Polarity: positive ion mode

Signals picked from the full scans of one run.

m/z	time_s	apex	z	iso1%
446.833	43	5.1e1	-	-
451.903	43	4.9e1	-	-
784.826	43	4.7e1	-	-
727.856	43	4.4e1	-	-
475.784	43	4.3e1	-	-
499.895	43	4.2e1	-	-
681.830	43	4.0e1	-	-
500.897	43	3.9e1	-	-
130.022	43	3.8e1	-	-
898.808	43	3.7e1	-	-
616.863	43	3.7e1	-	-
115.992	43	3.4e1	-	-
683.832	43	3.3e1	-	-
813.829	43	2.9e1	-	-
153.037	43	2.7e1	-	-
110.267	43	2.4e1	-	-
1014.780	43	2.2e1	-	-
570.850	43	1.8e1	-	-
270.947	43	8.9e1	-	-
613.881	43	8.5e1	-	-
269.950	43	7.9e1	-	-
525.901	43	7.2e1	-	-
481.854	43	6.9e1	-	-
611.886	43	6.5e1	-	-
452.902	43	6.3e1	-	-
256.943	43	6.3e1	-	-
756.843	43	6.1e1	-	-
584.896	43	5.7e1	-	-
300.900	43	5.6e1	-	-
529.872	43	5.5e1	-	-
869.830	43	5.3e1	1	87
442.872	43	5.2e1	-	-
615.869	43	5.1e1	-	-
123.043	43	4.9e1	-	-
105.004	43	4.8e1	-	-
301.901	43	4.8e1	-	-
152.039	43	3.5e1	-	-
110.318	43	3.5e1	-	-
713.794	43	3.3e1	-	-
637.818	43	3.3e1	-	-
568.843	43	3.1e1	-	-
901.785	43	2.9e1	-	-
902.801	43	2.2e1	-	-
512.814	43	2.1e1	-	-
760.822	43	2.1e1	-	-
843.818	43	2.0e1	-	-
874.809	43	2.0e1	-	-
447.829	43	1.9e1	-	-
942.305	43	1.7e1	-	-
141.963	44	7.5e1	-	-
582.895	44	4.2e1	-	-
680.824	44	4.0e1	-	-
263.936	44	4.0e1	-	-
232.928	44	3.9e1	-	-
285.894	44	3.7e1	-	-
242.003	44	3.7e1	-	-
899.801	44	3.5e1	-	-
116.989	44	3.2e1	-	-
417.865	44	3.2e1	-	-
872.812	44	3.0e1	-	-
828.810	44	2.4e1	-	-
156.016	44	2.3e1	-	-
110.682	44	2.2e1	-	-
927.836	44	2.0e1	-	-
328.900	44	1.9e1	-	-
538.885	44	1.9e1	-	-
149.953	44	1.9e1	-	-
151.955	44	1.7e1	-	-
133.000	44	4.6e1	-	-
117.948	44	4.0e1	-	-
222.909	44	3.0e1	-	-
867.848	44	2.9e1	-	-
815.806	44	2.1e1	-	-
474.816	46	7.5e1	-	-
546.731	47	8.4e1	-	-
792.553	47	8.7e1	-	-
1067.449	48	4.8e1	-	-
187.033	50	7.8e1	-	-
304.155	50	4.2e1	-	-
544.739	51	4.6e1	-	-
298.995	52	5.2e1	-	-
177.066	52	3.3e1	-	-
203.054	53	6.4e1	-	-
221.029	53	3.2e1	-	-
513.123	53	6.2e1	-	-
264.022	55	7.0e1	-	-
677.180	55	7.6e1	-	-
652.232	55	6.3e1	-	-
115.041	55	3.3e1	-	-
664.198	56	8.1e1	-	-
217.129	56	6.7e1	-	-
112.051	56	6.5e1	-	-
885.259	56	6.0e1	-	-
1209.368	56	5.6e1	-	-
1027.365	56	5.3e1	-	-
337.088	56	4.6e1	-	-
619.229	56	3.2e1	-	-
1750.061	56	7.4e1	-	-
514.131	56	6.6e1	-	-
432.171	56	6.2e1	-	-
1578.489	56	5.8e1	-	-
322.085	56	5.2e1	-	-
673.180	56	5.0e1	-	-
1049.321	56	4.9e1	-	-
1033.318	56	3.6e1	-	-
713.199	56	2.9e1	-	-
293.068	57	8.5e1	-	-
696.220	57	8.3e1	2	61
279.048	57	8.2e1	-	-
576.097	57	6.3e1	1	38
462.188	57	6.2e1	-	-
265.016	57	6.0e1	-	-
448.169	57	5.9e1	-	-
396.039	57	5.7e1	-	-
134.045	57	5.6e1	-	-
645.167	57	3.2e1	-	-
414.048	57	3.1e1	-	-
157.014	57	2.3e1	-	-
837.136	57	5.7e1	-	-
541.141	57	4.3e1	-	-
354.104	57	3.5e1	-	-
314.080	57	2.4e1	-	-
797.140	58	8.7e1	-	-
1201.244	58	7.4e1	1	44
805.184	58	5.5e1	-	-
799.128	58	4.7e1	-	-
1241.211	58	2.4e1	-	-
860.129	58	4.1e1	-	-
133.058	58	3.6e1	-	-
499.119	58	3.4e1	-	-
624.076	58	3.3e1	-	-
463.067	58	2.7e1	-	-
775.145	58	2.5e1	-	-
525.662	58	2.1e1	-	-
844.147	58	2.0e1	-	-
861.119	59	4.1e1	-	-
169.016	59	3.7e1	-	-
519.000	59	3.4e1	-	-
227.016	59	3.1e1	-	-
565.063	59	2.3e1	-	-
455.011	60	4.3e1	-	-
1240.188	60	2.8e1	-	-
995.061	60	2.1e1	-	-
897.084	60	4.1e1	1	32
501.035	60	3.4e1	-	-
874.083	60	3.1e1	-	-
843.157	61	3.8e1	-	-
518.010	61	3.1e1	-	-
531.057	61	2.3e1	-	-
304.149	61	2.2e1	-	-
1203.223	61	2.1e1	-	-
740.170	61	2.0e1	-	-
798.148	61	2.4e1	-	-
104.070	61	1.9e1	-	-
537.077	61	1.8e1	-	-
1217.192	61	1.7e1	-	-
707.226	62	4.6e1	-	-
325.112	62	2.9e1	-	-
806.193	62	2.5e1	-	-
276.127	62	2.5e1	-	-
414.055	62	2.5e1	-	-
838.135	62	2.1e1	-	-
305.137	62	1.7e1	-	-
776.116	62	4.3e1	-	-
533.065	62	2.1e1	-	-
558.093	62	2.0e1	-	-
839.126	62	1.8e1	-	-
738.149	63	6.1e1	-	-
174.891	63	2.4e1	-	-
175.117	63	2.3e1	-	-
889.068	63	2.1e1	-	-
396.035	63	5.7e1	-	-
576.098	63	3.5e1	-	-
335.062	63	2.5e1	-	-
433.017	63	2.1e1	-	-
275.993	64	4.4e1	-	-
397.046	65	2.7e1	-	-
165.059	67	3.8e1	-	-
247.044	67	6.9e1	-	-
495.017	67	3.0e1	-	-
277.972	68	5.4e1	-	-
157.016	68	3.5e1	-	-
368.007	68	1.9e1	-	-
321.962	70	2.8e1	-	-
335.068	70	1.6e1	-	-
165.055	71	3.4e1	-	-
557.123	71	1.7e1	-	-
739.160	71	1.6e1	-	-
139.001	72	2.5e1	-	-
230.993	72	4.4e1	-	-
133.032	72	2.4e1	-	-
837.131	72	1.7e1	-	-
738.155	73	1.7e1	-	-
543.130	73	3.9e1	-	-
363.003	74	3.7e1	-	-
426.015	74	2.1e1	-	-
396.038	74	5.0e1	-	-
588.067	74	2.2e1	-	-
189.040	75	2.1e1	-	-
437.974	75	1.9e1	-	-
